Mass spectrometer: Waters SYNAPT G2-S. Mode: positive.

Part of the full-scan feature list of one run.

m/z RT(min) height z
290.077 0.60 1.1e2 -
216.099 0.60 1.0e2 -
137.964 0.63 6.0e2 -
182.962 0.63 5.8e2 -
304.893 0.63 2.4e2 -
236.906 0.63 1.7e2 -
141.935 0.63 1.5e2 -
193.907 0.63 1.4e2 -
249.938 0.63 9.8e1 -
220.934 0.65 2.7e2 -
200.972 0.65 2.0e2 -
138.971 0.65 1.5e2 -
244.094 0.65 1.5e2 -
203.052 0.65 1.1e2 -
164.128 0.67 4.3e2 -
210.950 0.67 1.3e2 -
148.019 0.67 9.4e1 -
313.905 0.68 1.6e2 -
272.879 0.68 1.6e2 -
186.964 0.68 1.3e2 -
254.869 0.68 1.2e2 -
219.949 0.68 1.2e2 -
414.268 0.70 1.6e2 -
161.133 0.70 1.4e2 -
154.942 0.70 1.3e2 -
160.917 0.70 1.3e2 -
300.875 0.70 1.2e2 -
365.104 0.70 1.2e2 -
265.901 0.70 1.1e2 -
192.137 0.70 9.4e1 -
177.946 0.70 8.3e1 -
252.144 0.72 1.8e2 -
183.932 0.72 1.3e2 -
185.924 0.72 9.5e1 -
247.892 0.73 1.6e2 -
244.936 0.73 1.4e2 -
281.051 0.73 1.3e2 -
237.907 0.75 1.1e2 -
177.950 0.78 1.7e2 -
154.967 0.78 1.3e2 -
299.294 0.78 1.3e2 -
175.969 0.78 1.3e2 -
168.013 0.78 1.1e2 -
106.992 0.78 1.1e2 -
172.956 0.80 3.4e2 -
130.933 0.80 1.7e2 -
174.954 0.80 1.6e2 -
189.944 0.80 1.3e2 -
212.965 0.80 1.2e2 -
194.907 0.80 1.1e2 -
128.987 0.80 1.1e2 -
199.943 0.80 1.0e2 -
198.959 0.80 8.8e1 -
149.941 0.81 1.1e3 -
151.938 0.81 3.2e2 -
236.833 0.81 3.0e2 -
129.934 0.81 2.7e2 -
220.862 0.81 2.5e2 -
150.112 0.81 1.9e2 -
158.974 0.81 1.3e2 -
331.814 0.81 1.3e2 -
191.915 0.81 1.2e2 -
275.842 0.81 1.0e2 -
326.857 0.81 1.0e2 -
316.873 0.81 1.0e2 -
222.858 0.81 9.8e1 -
324.865 0.81 8.4e1 -
268.925 0.81 8.3e1 -
277.861 0.83 2.1e2 -
170.964 0.83 1.7e2 -
196.133 0.83 1.7e2 -
222.959 0.83 1.4e2 -
183.193 0.83 1.2e2 -
279.158 0.83 1.1e2 -
186.184 0.83 9.2e1 -
133.976 0.83 8.7e1 -
294.862 0.83 8.3e1 -
429.242 0.85 2.5e2 -
296.904 0.85 1.6e2 -
212.920 0.85 1.4e2 -
334.828 0.85 1.1e2 -
272.932 0.85 9.6e1 -
226.954 0.86 1.8e2 -
264.872 0.86 1.6e2 -
173.930 0.86 1.2e2 -
190.996 0.86 1.0e2 -
293.110 0.86 9.9e1 -
226.924 0.86 8.7e1 -
286.888 0.86 8.6e1 -
165.901 0.88 1.7e2 -
249.941 0.88 1.4e2 -
286.921 0.88 1.3e2 -
136.034 0.88 1.0e2 -
275.885 0.88 8.9e1 -
208.988 0.88 8.6e1 -
259.963 0.90 2.2e2 -
146.962 0.90 2.0e2 -
189.946 0.90 1.7e2 -
256.898 0.90 1.4e2 -
131.083 0.90 1.3e2 -
